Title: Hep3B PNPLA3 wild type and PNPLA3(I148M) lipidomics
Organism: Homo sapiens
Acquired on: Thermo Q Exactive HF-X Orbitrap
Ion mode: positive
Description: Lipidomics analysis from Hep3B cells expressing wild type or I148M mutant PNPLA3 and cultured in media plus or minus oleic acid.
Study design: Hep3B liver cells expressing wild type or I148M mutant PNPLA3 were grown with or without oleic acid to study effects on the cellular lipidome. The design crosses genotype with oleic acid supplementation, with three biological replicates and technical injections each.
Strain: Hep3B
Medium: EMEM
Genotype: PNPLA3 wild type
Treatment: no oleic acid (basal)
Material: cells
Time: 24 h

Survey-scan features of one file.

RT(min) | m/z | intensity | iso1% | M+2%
9.79 | 760.486 | 2.3e6 | 59 | -
9.79 | 325.273 | 2.0e6 | 24 | -
9.79 | 798.563 | 1.7e6 | - | -
9.79 | 1244.783 | 1.7e6 | 68 | -
9.79 | 1249.738 | 1.7e6 | 72 | 28
9.79 | 1468.036 | 1.2e6 | 85 | 45
9.79 | 761.532 | 1.1e6 | 54 | -
9.79 | 712.513 | 9.7e5 | - | -
9.79 | 897.482 | 8.4e5 | - | -
9.79 | 694.881 | 5.8e5 | - | -
9.79 | 824.547 | 5.6e5 | - | -
9.81 | 597.488 | 6.3e6 | 43 | -
9.81 | 840.574 | 4.3e6 | 49 | -
9.81 | 1227.756 | 3.6e6 | 79 | 36
9.81 | 523.472 | 2.2e6 | 33 | -
9.81 | 750.563 | 2.2e6 | 57 | -
9.81 | 1761.103 | 1.5e6 | 92 | 61
9.81 | 721.586 | 1.1e6 | 54 | -
9.81 | 779.566 | 9.5e5 | - | -
9.81 | 676.527 | 9.2e5 | 44 | -
9.81 | 1476.007 | 8.7e5 | 104 | -
9.81 | 817.577 | 8.5e5 | - | -
9.81 | 1518.050 | 7.7e5 | 94 | 55
9.81 | 1615.078 | 7.7e5 | 98 | 74
9.81 | 1427.060 | 6.1e5 | - | -
9.81 | 684.298 | 5.8e5 | - | -
9.82 | 627.525 | 7.2e6 | 17 | -
9.82 | 711.540 | 5.3e6 | 45 | -
9.82 | 1623.048 | 2.4e6 | 93 | 50
9.82 | 888.557 | 1.4e6 | - | -
9.82 | 690.504 | 8.4e5 | - | -
9.82 | 906.588 | 6.9e5 | - | -
9.84 | 823.548 | 1.3e6 | - | -
9.84 | 1620.042 | 9.6e5 | 50 | -
9.85 | 387.289 | 1.7e6 | - | -
9.85 | 1787.118 | 1.6e6 | 117 | 64
9.85 | 842.581 | 9.4e5 | - | -
9.87 | 826.594 | 1.0e6 | - | -
9.87 | 363.289 | 9.0e5 | - | -
9.88 | 907.530 | 5.0e6 | 58 | 20
